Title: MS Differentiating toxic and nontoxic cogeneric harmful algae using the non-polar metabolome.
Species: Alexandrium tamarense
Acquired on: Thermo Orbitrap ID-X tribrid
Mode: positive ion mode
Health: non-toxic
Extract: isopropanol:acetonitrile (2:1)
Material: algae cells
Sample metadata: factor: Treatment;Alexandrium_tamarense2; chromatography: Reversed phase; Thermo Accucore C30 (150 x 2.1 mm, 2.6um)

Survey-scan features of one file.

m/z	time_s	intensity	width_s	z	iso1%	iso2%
899.672	210	2.2e6	3	1	57	15
605.478	210	2.2e6	5	1	40	-
787.523	210	1.9e6	5	1	28	-
581.478	210	1.8e6	4	1	55	-
615.441	210	1.6e6	3	1	54	-
648.520	210	1.3e6	6	1	40	-
698.557	210	1.1e6	4	1	55	-
563.467	210	1.1e6	4	1	30	-
333.242	210	1.1e6	3	-	-	-
876.656	210	8.8e5	7	1	50	-
780.599	210	7.9e5	4	-	-	-
677.489	210	7.6e5	3	1	53	-
587.467	210	7.6e5	3	-	-	-
718.562	210	7.2e5	3	1	52	-
724.573	210	6.8e5	4	1	75	-
612.462	210	6.5e5	4	-	-	-
598.504	210	2.6e6	4	1	44	31
1416.969	210	1.7e6	3	1	78	43
1568.041	210	1.5e6	4	1	105	37
1585.569	210	1.4e6	3	2	236	-
620.489	210	1.1e6	4	1	39	-
359.258	210	9.3e5	4	1	28	-
594.473	210	8.4e5	3	1	25	-
331.227	210	7.2e5	3	-	-	-
788.526	210	6.3e5	3	-	-	-
1585.068	211	3.4e6	4	1	98	51
1551.015	211	2.8e6	4	1	92	50
835.568	211	2.4e6	6	1	47	-
646.505	211	2.0e6	4	1	45	11
812.556	211	1.3e6	5	1	42	-
672.520	211	9.5e5	5	1	41	-
703.511	211	7.4e5	3	-	-	-
1588.075	211	6.3e5	3	-	-	-
662.478	211	8.8e5	4	1	58	-
313.274	211	7.5e5	8	-	-	-
766.547	212	4.1e6	4	1	45	15
716.546	212	1.2e6	4	1	49	-
790.483	212	9.7e5	6	1	56	-
851.599	212	6.2e5	6	1	65	-
792.562	212	3.8e6	3	1	55	11
674.536	212	3.1e6	5	1	35	-
461.363	212	7.9e5	6	-	-	-
724.513	212	6.2e5	6	1	39	-
622.504	213	4.7e6	3	1	40	9
930.615	213	2.0e6	4	1	56	21
812.604	213	1.6e6	8	1	60	-
702.567	213	1.1e6	3	1	38	-
639.499	213	9.3e5	4	-	-	-
644.488	213	6.7e5	4	-	-	-
588.462	213	9.7e5	6	-	-	-
686.557	213	8.6e5	3	-	-	-
873.628	213	6.7e5	4	-	-	-
736.594	214	1.3e6	6	1	43	-
770.593	214	9.4e5	3	-	-	-
367.336	214	9.0e5	4	-	-	-
872.625	214	7.2e5	5	-	-	-
576.462	216	2.4e6	2	-	-	-
762.528	216	2.1e6	4	1	58	-
842.578	216	1.7e6	4	1	47	-
173.449	216	1.6e6	4	-	-	-
956.631	216	1.5e6	4	1	79	-
614.478	216	1.5e6	4	1	36	-
1099.639	216	8.9e5	4	1	50	-
173.448	216	1.8e6	6	-	-	-
632.437	216	1.4e6	4	1	31	-
750.528	216	1.2e6	5	1	63	-
821.270	216	1.0e6	4	-	-	-
610.455	216	8.2e5	3	-	-	-
608.489	216	7.3e5	5	-	-	-
796.571	217	1.1e6	3	-	-	-
591.441	217	1.0e6	4	-	-	-
808.049	217	8.5e5	4	-	-	-
1240.881	217	7.0e5	2	-	-	-
335.258	217	1.1e6	4	-	-	-
655.493	217	8.4e5	5	-	-	-
631.433	218	3.1e6	5	-	-	-
654.509	218	2.6e6	3	1	59	-
609.452	218	2.0e6	4	-	-	-
883.533	218	7.6e5	4	-	-	-
577.467	218	7.5e5	5	-	-	-
603.481	218	6.5e5	5	-	-	-
747.502	218	2.5e6	3	1	38	-
553.390	218	1.5e6	4	1	28	-
748.549	219	3.1e6	4	1	42	32
576.466	219	2.6e6	4	1	26	-
632.528	219	1.6e6	3	1	47	-
889.576	219	1.2e6	4	1	50	-
1495.085	219	1.2e6	3	1	93	47
758.614	219	9.5e5	2	-	-	-
1265.894	219	6.1e5	2	-	-	-
618.513	219	3.0e6	4	1	33	-
698.499	219	2.0e6	4	1	40	-
604.461	219	1.8e6	4	1	35	-
698.536	219	1.0e6	6	1	53	-
701.555	219	7.9e5	12	-	-	-
635.467	220	4.1e6	3	1	38	-
966.682	220	3.7e6	4	1	61	21
569.385	220	2.8e6	4	1	39	-
1291.909	220	1.5e6	3	1	86	43
1203.845	220	1.3e6	3	1	69	27
333.242	220	1.3e6	3	-	-	-
617.457	220	1.2e6	4	1	60	-
673.423	220	1.0e6	4	-	-	-
1198.889	220	9.6e5	3	1	81	28
547.403	220	9.0e5	4	1	29	-
768.578	220	8.7e5	3	1	51	-
702.567	220	7.1e5	10	-	-	-
756.599	220	6.6e5	5	1	57	-
726.531	220	6.3e5	3	1	50	-
610.577	220	6.1e5	8	1	53	-
786.625	221	1.1e6	4	1	63	-
634.508	221	3.1e6	4	1	37	-
648.521	221	1.5e6	10	1	30	-
625.444	221	1.3e6	9	1	44	-
620.489	221	1.2e6	9	1	40	-
686.572	221	8.8e5	4	1	41	-
624.462	221	8.1e5	4	1	42	-
700.588	221	7.4e5	5	1	52	-
1222.889	221	6.4e5	3	1	91	-
801.607	222	1.8e6	4	-	-	-
956.631	222	1.8e6	4	1	71	32
914.620	222	1.3e6	5	1	55	54
692.567	222	1.2e6	4	1	39	-
616.494	222	1.1e6	3	1	58	-
849.584	222	7.7e5	8	-	-	-
692.525	222	7.5e5	6	1	60	-
1232.736	222	6.3e5	5	1	56	-
669.449	222	1.9e6	3	1	46	-
1315.909	222	1.7e6	4	1	98	66
700.551	222	1.4e6	13	-	-	-
940.687	222	1.0e6	6	1	80	-
1227.845	222	6.8e5	4	1	111	-
411.431	222	6.7e5	3	-	-	-
865.638	222	6.6e5	4	-	-	-
624.593	222	6.5e5	4	-	-	-
347.222	222	6.3e5	10	-	-	-
659.467	223	3.5e6	4	1	57	15
703.505	223	2.2e6	4	1	49	25
697.423	223	1.8e6	4	1	38	-
641.457	223	1.7e6	4	1	55	18
818.578	223	1.1e6	3	1	33	-
800.594	223	9.5e5	3	-	-	-
688.491	223	8.0e5	4	1	50	-
825.584	223	7.7e5	6	-	-	-
774.531	223	6.4e5	4	1	51	-
924.692	223	3.2e6	7	1	67	21
1339.909	223	2.8e6	3	1	91	51
391.284	223	1.7e6	12	1	29	-
371.316	223	1.2e6	7	-	-	-
385.274	223	1.1e6	4	1	40	-
331.227	223	1.1e6	4	-	-	-
858.646	224	2.1e6	8	1	60	18
1149.654	224	1.6e6	4	1	93	26
746.572	224	6.4e5	3	1	39	-
812.544	224	2.0e6	4	1	46	14
821.589	224	2.0e6	4	-	-	-
766.547	225	1.8e6	5	1	63	14
478.389	225	8.9e5	7	1	31	-
679.491	225	8.8e5	12	-	-	-
436.342	225	8.1e5	7	1	19	-
717.526	226	2.2e6	4	1	36	7
771.502	226	6.6e5	4	1	48	-
1044.668	226	4.0e6	4	1	51	18
838.619	226	1.9e6	4	1	43	-
792.563	226	1.8e6	6	1	54	14
1291.909	226	7.4e5	3	1	81	44
1049.623	226	6.3e5	3	1	81	-
627.460	227	2.1e6	3	-	-	-
937.586	227	1.1e6	2	1	49	-
650.536	227	1.1e6	4	1	48	-
922.677	227	8.1e5	4	1	85	-
1243.909	227	2.2e6	2	-	-	-
712.572	227	1.9e6	3	1	36	-
636.520	227	9.1e5	3	1	48	-
1075.639	227	7.8e5	2	1	71	-
649.423	227	7.3e5	2	-	-	-
902.614	227	6.7e5	3	1	50	-
611.467	228	5.4e6	3	1	41	9
593.457	228	2.2e6	3	1	35	-
640.493	228	1.2e6	3	-	-	-
335.258	228	8.5e5	3	1	28	-
842.651	228	7.5e5	4	1	64	-
623.508	228	7.4e5	3	-	-	-
576.462	228	5.1e6	5	1	34	-
1433.045	228	2.2e6	2	1	66	-
881.610	229	1.3e6	6	-	-	-
795.191	229	9.5e5	6	-	-	-
807.084	230	2.1e6	5	-	-	-
1609.185	230	2.1e6	6	1	120	91
794.202	230	1.9e6	5	-	-	-
808.098	230	1.2e6	6	-	-	-
692.531	230	5.1e6	5	1	39	8
1622.182	230	1.3e6	4	1	140	86
1501.172	231	1.9e6	3	-	-	-
200.277	231	6.9e5	6	-	-	-
549.488	231	6.1e5	8	-	-	-
738.528	232	3.5e6	4	1	34	-
173.448	232	2.8e6	6	-	-	-
1500.168	232	1.2e6	4	-	-	-
173.449	232	2.5e6	5	-	-	-
